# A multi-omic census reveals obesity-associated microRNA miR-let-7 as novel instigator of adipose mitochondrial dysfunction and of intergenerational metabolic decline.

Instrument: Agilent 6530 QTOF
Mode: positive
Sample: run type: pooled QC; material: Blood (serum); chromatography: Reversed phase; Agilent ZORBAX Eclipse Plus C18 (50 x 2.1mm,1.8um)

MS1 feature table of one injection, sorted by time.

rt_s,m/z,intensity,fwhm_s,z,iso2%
539,273.168,8.2e2,15,-,-
539,998.701,7.5e2,10,-,-
539,540.448,2.0e3,4,1,-
539,227.126,1.8e3,38,-,-
539,261.133,1.1e3,8,-,-
539,149.118,7.0e2,5,-,-
539,502.379,7.0e2,3,-,-
540,408.366,2.4e3,3,1,-
540,496.419,2.1e3,4,1,-
540,413.323,1.9e3,4,-,-
540,391.285,1.4e3,19,-,-
540,501.372,9.1e2,3,-,-
540,257.301,8.1e2,3,-,-
540,408.370,2.3e3,3,1,-
540,364.344,1.4e3,4,-,-
540,414.326,9.9e2,2,-,-
540,894.483,7.2e2,18,1,-
540,457.337,2.3e3,3,-,-
540,369.297,1.9e3,3,-,-
540,1013.663,9.9e2,5,-,-
540,147.078,9.1e2,4,-,-
541,452.393,2.2e3,4,1,-
541,435.339,1.1e3,8,-,-
541,362.925,1.5e3,10,-,-
541,458.276,1.2e3,4,-,-
541,122.093,1.7e3,20,-,-
541,184.987,9.8e2,19,-,-
541,128.150,7.4e2,19,-,-
541,135.002,7.3e2,6,-,-
542,229.270,8.7e2,13,-,-
542,997.693,1.4e3,27,-,-
542,145.113,1.1e3,3,-,-
542,276.166,9.7e2,6,-,-
542,227.128,1.3e3,2,-,-
542,178.122,7.4e2,7,-,-
542,770.857,6.9e2,3,-,-
543,663.454,1.8e3,60,-,-
543,899.440,1.1e3,8,-,-
543,100.184,8.8e2,17,-,-
543,270.976,8.2e2,5,-,-
543,298.345,6.9e2,5,-,-
544,685.437,1.1e3,16,-,-
544,121.171,1.0e3,8,-,-
544,182.190,1.2e3,30,-,-
544,435.336,9.7e2,7,-,-
544,426.311,9.6e2,16,-,-
544,422.326,1.6e3,9,-,-
544,261.129,9.5e2,2,-,-
545,276.170,9.1e2,8,-,-
545,480.237,1.3e3,11,-,-
545,360.340,7.9e2,10,-,-
545,894.491,6.9e2,14,-,-
546,943.991,2.3e3,83,1,-
546,342.372,1.6e3,50,-,-
546,352.337,8.7e2,10,-,-
546,770.847,8.3e2,13,-,-
546,861.604,8.0e2,4,-,-
546,1013.671,9.8e2,11,-,-
546,147.079,8.6e2,4,-,-
546,417.299,1.8e3,41,-,-
547,340.359,2.0e3,29,-,-
547,251.050,1.4e3,3,-,-
547,257.301,1.1e3,6,-,-
547,114.071,8.2e2,3,-,-
547,456.317,7.9e2,6,-,-
547,407.209,7.1e2,12,-,-
547,158.154,8.3e2,13,-,-
547,114.067,1.4e3,24,-,-
547,485.193,1.3e3,11,-,-
547,294.181,1.1e3,10,-,-
547,766.528,7.8e2,6,1,-
548,501.160,1.1e3,3,-,-
548,810.559,8.2e2,9,1,-
548,426.311,7.3e2,4,-,-
549,566.889,1.3e3,12,-,-
549,251.046,1.5e3,3,-,-
549,443.309,1.3e3,14,-,-
549,327.194,1.1e3,4,-,-
549,195.124,7.4e2,4,-,-
550,391.283,1.1e3,7,-,-
550,242.926,1.0e3,11,-,-
550,406.298,7.6e2,5,-,-
550,406.206,1.6e3,7,-,-
550,273.170,8.0e2,8,-,-
550,906.827,7.4e2,7,-,-
550,122.091,1.6e3,4,-,-
550,678.471,7.8e2,6,-,-
551,368.424,7.8e2,8,-,-
551,147.109,7.2e2,3,-,-
551,158.964,1.9e3,48,-,-
551,261.132,1.1e3,8,-,-
552,443.302,1.3e3,3,-,-
552,263.079,9.5e2,5,-,-
552,456.312,7.0e2,8,-,-
552,901.429,6.9e2,2,-,-
552,923.006,1.1e3,7,1,-
552,899.443,1.1e3,9,-,-
552,766.535,8.5e2,4,1,-
552,634.878,1.2e3,19,-,-
552,136.053,6.9e2,2,-,-
